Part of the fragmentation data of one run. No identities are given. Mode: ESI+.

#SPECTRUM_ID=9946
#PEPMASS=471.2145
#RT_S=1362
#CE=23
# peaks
    173.009(11)
    202.089(21)
    203.026(12)
    211.777(10)
    384.673(10)
    471.214(100)
//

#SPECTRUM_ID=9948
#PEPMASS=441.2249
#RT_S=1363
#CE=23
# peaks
    252.822(3)
    278.186(3)
    317.786(3)
    403.388(3)
    441.225(100)
//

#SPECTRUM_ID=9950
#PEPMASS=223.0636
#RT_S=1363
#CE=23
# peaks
    51.930(18)
    145.869(23)
    202.089(43)
    211.055(26)
    223.064(100)
//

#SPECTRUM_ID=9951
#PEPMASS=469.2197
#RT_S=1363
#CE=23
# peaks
    52.910(20)
    58.966(23)
    77.050(21)
    131.950(20)
    228.964(30)
    275.000(22)
    430.783(19)
    469.219(100)
//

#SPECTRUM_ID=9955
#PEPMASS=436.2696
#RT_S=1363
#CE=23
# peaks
    188.034(58)
    228.957(82)
    228.971(100)
    301.011(62)
    433.795(79)
//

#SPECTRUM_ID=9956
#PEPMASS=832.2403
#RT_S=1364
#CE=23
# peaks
    202.089(17)
    221.084(20)
    228.965(17)
    239.095(20)
    281.051(18)
    299.062(33)
    355.070(100)
    415.035(18)
    429.089(13)
    556.071(10)
//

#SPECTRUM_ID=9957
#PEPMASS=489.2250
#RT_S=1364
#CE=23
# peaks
    94.928(4)
    105.939(4)
    147.155(4)
    195.975(4)
    228.971(9)
    306.816(6)
    489.225(100)
//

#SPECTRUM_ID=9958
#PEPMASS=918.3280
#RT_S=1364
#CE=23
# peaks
    170.894(47)
    202.089(100)
    228.965(52)
    636.320(66)
//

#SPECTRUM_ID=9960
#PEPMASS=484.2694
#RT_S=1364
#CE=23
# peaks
    73.888(22)
    92.869(23)
    159.942(24)
    228.964(57)
    285.086(25)
    285.882(24)
    297.253(24)
    484.275(100)
//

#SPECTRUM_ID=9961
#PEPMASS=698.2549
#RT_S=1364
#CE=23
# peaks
    102.856(50)
    111.144(49)
    144.146(61)
    164.164(52)
    202.089(100)
    239.095(54)
    369.121(54)
//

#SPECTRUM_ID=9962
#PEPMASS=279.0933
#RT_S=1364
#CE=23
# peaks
    202.089(9)
    228.965(5)
    240.941(4)
    244.250(5)
    279.094(100)
//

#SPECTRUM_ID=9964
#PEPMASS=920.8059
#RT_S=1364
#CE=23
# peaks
    202.089(100)
    341.966(53)
    415.955(48)
    436.367(55)
    602.981(57)
    840.835(56)
    845.928(54)
//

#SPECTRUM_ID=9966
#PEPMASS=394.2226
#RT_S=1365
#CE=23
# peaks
    88.908(55)
    94.041(55)
    237.776(59)
    244.947(58)
    269.905(54)
    275.828(57)
    318.792(100)
    363.790(80)
    375.278(55)
    381.204(67)
//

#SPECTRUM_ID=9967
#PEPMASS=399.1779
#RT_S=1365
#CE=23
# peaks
    90.977(2)
    157.993(2)
    214.825(2)
    399.178(100)
//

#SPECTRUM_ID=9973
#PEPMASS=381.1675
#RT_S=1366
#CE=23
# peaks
    85.948(4)
    87.982(4)
    113.951(4)
    198.019(4)
    228.967(7)
    235.110(4)
    241.903(4)
    346.980(4)
    381.167(100)
//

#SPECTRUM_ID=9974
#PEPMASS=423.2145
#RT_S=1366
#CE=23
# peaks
    51.935(4)
    76.986(5)
    95.058(5)
    166.062(5)
    208.006(5)
    317.684(5)
    344.019(5)
    423.214(100)
//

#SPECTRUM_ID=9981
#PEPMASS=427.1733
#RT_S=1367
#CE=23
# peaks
    54.049(13)
    134.094(13)
    164.959(11)
    186.158(12)
    216.761(13)
    228.967(23)
    236.178(13)
    239.205(13)
    427.172(100)
//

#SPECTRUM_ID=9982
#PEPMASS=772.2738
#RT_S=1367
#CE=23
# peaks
    80.948(55)
    97.103(58)
    164.921(72)
    187.043(51)
    202.089(100)
    254.785(53)
    433.140(65)
    745.320(59)
//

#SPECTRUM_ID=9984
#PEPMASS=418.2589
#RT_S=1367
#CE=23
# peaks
    201.014(57)
    202.089(99)
    228.959(100)
    228.972(71)
    333.389(52)
    342.727(50)
    349.152(54)
    352.751(46)
//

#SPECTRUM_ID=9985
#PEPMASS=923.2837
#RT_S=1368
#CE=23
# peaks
    192.236(8)
    219.826(7)
    443.280(9)
    645.992(7)
    923.283(100)
//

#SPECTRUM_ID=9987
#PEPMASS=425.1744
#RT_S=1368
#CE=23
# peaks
    54.940(25)
    80.949(24)
    116.841(25)
    201.183(23)
    308.878(23)
    412.710(28)
    425.175(100)
//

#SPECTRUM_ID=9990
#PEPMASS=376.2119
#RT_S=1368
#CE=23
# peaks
    56.083(78)
    98.956(80)
    106.971(93)
    177.040(80)
    228.839(90)
    228.965(100)
    235.291(78)
    333.864(78)
    359.050(77)
//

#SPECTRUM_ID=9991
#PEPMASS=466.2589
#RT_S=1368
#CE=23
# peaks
    127.089(97)
    331.181(88)
    343.059(82)
    443.015(100)
//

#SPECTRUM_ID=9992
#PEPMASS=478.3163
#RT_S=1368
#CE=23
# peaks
    199.163(100)
    244.992(95)
    411.185(83)
    420.474(89)
//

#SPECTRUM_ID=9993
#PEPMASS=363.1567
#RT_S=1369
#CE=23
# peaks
    61.007(17)
    67.005(14)
    121.109(14)
    214.101(15)
    247.829(13)
    260.098(17)
    294.879(18)
    343.712(14)
    363.156(100)
//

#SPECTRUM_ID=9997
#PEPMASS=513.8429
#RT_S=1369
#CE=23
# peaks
    55.923(82)
    78.844(89)
    85.734(85)
    142.759(94)
    228.968(100)
//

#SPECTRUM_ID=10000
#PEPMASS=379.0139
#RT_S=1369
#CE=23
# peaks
    59.555(77)
    308.219(100)
    369.484(88)
//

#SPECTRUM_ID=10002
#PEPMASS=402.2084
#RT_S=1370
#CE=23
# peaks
    88.978(78)
    182.043(86)
    219.058(94)
    222.168(86)
    256.964(100)
    304.841(90)
    313.049(94)
    314.059(93)
//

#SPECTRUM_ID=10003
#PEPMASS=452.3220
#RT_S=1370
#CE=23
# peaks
    57.982(50)
    58.981(52)
    69.938(47)
    75.976(52)
    109.959(49)
    171.165(48)
    202.089(100)
    377.280(45)
//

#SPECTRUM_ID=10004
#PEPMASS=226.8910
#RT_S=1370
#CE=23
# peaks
    66.884(49)
    130.986(50)
    196.161(50)
    202.089(100)
    226.892(59)
//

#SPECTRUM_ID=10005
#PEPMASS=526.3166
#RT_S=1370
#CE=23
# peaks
    146.152(54)
    164.921(60)
    202.089(100)
    316.865(58)
//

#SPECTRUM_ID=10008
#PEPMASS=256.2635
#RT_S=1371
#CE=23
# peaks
    228.961(1)
    256.263(100)
//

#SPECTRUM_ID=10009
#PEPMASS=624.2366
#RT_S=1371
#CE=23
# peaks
    83.875(81)
    102.922(85)
    169.859(78)
    186.855(96)
    199.983(86)
    217.046(80)
    228.966(86)
    514.959(100)
//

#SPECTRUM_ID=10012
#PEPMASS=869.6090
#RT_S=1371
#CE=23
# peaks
    99.071(44)
    193.091(44)
    202.089(81)
    230.175(38)
    271.848(40)
    708.540(100)
    869.607(48)
//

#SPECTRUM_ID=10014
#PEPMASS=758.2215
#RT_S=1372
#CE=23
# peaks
    221.085(19)
    239.095(17)
    281.050(33)
    299.062(100)
    355.069(55)
    359.028(36)
    415.037(46)
    429.088(67)
    503.107(55)
    758.219(12)
//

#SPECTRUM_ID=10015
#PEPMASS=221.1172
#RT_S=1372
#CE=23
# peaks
    90.977(10)
    109.851(6)
    184.830(5)
    202.089(10)
    221.117(100)
//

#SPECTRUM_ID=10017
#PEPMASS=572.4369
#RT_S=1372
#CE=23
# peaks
    88.874(63)
    96.922(49)
    148.810(58)
    165.959(55)
    202.090(100)
    228.962(66)
    302.083(57)
    424.766(56)
    457.155(56)
//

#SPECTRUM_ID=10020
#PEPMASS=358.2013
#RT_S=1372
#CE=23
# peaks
    202.089(100)
    260.852(51)
    358.199(55)
//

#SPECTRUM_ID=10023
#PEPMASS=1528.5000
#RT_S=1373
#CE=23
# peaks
    153.799(76)
    228.963(85)
    257.247(100)
    363.013(79)
    718.525(81)
    1210.456(82)
    1216.629(83)
//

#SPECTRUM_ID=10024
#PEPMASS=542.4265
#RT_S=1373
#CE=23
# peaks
    58.974(53)
    71.032(50)
    99.876(52)
    195.230(50)
    202.089(100)
    257.825(52)
    279.727(63)
    314.078(51)
    325.954(48)
    416.348(60)
//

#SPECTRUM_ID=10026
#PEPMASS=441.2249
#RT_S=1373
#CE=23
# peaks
    86.023(3)
    202.066(6)
    209.126(3)
    250.147(3)
    300.160(3)
    309.372(3)
    413.187(3)
    441.224(100)
//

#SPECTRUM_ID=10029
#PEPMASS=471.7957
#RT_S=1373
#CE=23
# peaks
    58.077(73)
    72.943(68)
    125.150(67)
    135.113(70)
    228.968(100)
    301.152(76)
    330.852(64)
//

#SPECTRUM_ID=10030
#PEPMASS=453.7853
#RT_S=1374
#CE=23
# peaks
    56.959(16)
    88.978(19)
    202.078(100)
    231.139(21)
    281.227(15)
    342.404(19)
    427.199(18)
//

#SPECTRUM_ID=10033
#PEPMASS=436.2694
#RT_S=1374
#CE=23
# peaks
    88.978(22)
    105.975(16)
    170.979(19)
    202.078(100)
    202.176(21)
    228.965(35)
    371.100(19)
    373.711(18)
//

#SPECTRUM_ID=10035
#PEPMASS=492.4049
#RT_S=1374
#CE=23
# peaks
    75.875(17)
    87.893(18)
    125.165(17)
    202.078(100)
    224.121(16)
    228.957(20)
    228.971(36)
    273.272(16)
    324.953(17)
    402.000(17)
//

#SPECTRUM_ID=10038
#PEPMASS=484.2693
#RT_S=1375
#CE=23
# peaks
    88.926(20)
    144.934(26)
    202.078(100)
    228.966(30)
    298.989(19)
    452.155(18)
    484.275(63)
//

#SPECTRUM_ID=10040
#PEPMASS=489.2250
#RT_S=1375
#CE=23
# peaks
    77.976(4)
    88.978(5)
    118.110(4)
    146.915(4)
    202.078(31)
    245.919(5)
    289.942(5)
    308.668(5)
    329.251(5)
    489.225(100)
//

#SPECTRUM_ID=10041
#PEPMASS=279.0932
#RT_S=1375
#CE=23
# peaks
    72.081(5)
    88.076(5)
    171.063(5)
    183.854(5)
    202.078(32)
    228.961(7)
    228.972(6)
    263.942(5)
    279.093(100)
//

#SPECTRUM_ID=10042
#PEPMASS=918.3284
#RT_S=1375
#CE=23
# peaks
    202.078(100)
    221.318(20)
    261.633(25)
    381.508(21)
    558.851(20)
    674.469(21)
//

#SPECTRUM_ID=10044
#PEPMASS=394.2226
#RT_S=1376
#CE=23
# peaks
    50.037(17)
    76.892(16)
    80.996(18)
    122.933(17)
    170.152(16)
    202.078(100)
    228.967(18)
    261.163(15)
    277.074(16)
    352.975(17)
//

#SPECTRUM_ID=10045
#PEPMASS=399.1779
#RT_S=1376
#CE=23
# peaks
    70.004(2)
    142.838(2)
    149.024(2)
    166.113(2)
    202.078(10)
    399.177(100)
//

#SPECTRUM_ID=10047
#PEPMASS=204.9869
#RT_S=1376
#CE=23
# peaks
    63.012(14)
    89.061(15)
    107.137(16)
    163.823(16)
    164.080(16)
    202.077(80)
    204.987(100)
//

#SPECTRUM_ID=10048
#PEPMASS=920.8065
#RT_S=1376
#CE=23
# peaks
    163.191(20)
    202.078(100)
    244.179(19)
    286.232(18)
    546.476(22)
    794.615(20)
//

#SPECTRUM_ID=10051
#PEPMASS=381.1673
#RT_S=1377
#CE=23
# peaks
    211.876(4)
    316.299(5)
    381.167(100)
//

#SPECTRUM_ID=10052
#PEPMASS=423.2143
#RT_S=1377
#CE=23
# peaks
    50.545(5)
    55.718(6)
    64.912(5)
    95.320(6)
    97.152(5)
    131.274(5)
    142.711(6)
    152.618(5)
    202.066(12)
    423.213(100)
//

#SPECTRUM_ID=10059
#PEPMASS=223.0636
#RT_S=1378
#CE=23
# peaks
    70.097(26)
    76.940(24)
    98.899(25)
    223.064(100)
//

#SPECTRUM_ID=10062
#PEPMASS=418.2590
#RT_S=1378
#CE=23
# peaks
    83.082(94)
    101.017(97)
    276.210(93)
    282.695(100)
    333.904(100)
//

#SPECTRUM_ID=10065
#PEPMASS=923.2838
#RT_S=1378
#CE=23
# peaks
    98.893(9)
    107.967(13)
    108.892(11)
    120.089(10)
    178.915(11)
    202.089(17)
    228.964(12)
    367.015(11)
    625.168(10)
    923.284(100)
//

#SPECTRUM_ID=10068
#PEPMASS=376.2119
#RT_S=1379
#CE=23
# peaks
    59.607(74)
    64.416(83)
    70.668(76)
    112.387(76)
    177.691(74)
    189.748(82)
    228.963(100)
    275.732(76)
    291.512(71)
    307.461(71)
//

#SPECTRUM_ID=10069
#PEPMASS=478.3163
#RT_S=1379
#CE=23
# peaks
    53.062(76)
    76.905(84)
    153.862(85)
    177.126(78)
    228.964(100)
    266.047(82)
    277.841(81)
    323.957(81)
    460.136(89)
//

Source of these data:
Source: Homo sapiens
Acquired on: Thermo Orbitrap Exploris 240
Study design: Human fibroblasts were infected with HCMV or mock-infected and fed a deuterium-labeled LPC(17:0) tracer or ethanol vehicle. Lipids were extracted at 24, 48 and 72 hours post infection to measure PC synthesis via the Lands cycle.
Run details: treatment: HCMV infection (TB40/E-GFP); time: 48 hours post infection; strain: HFF-hTERT fibroblasts; material: cultured fibroblast cells; sample source: Primary human fibroblast cells (HFF)
Title: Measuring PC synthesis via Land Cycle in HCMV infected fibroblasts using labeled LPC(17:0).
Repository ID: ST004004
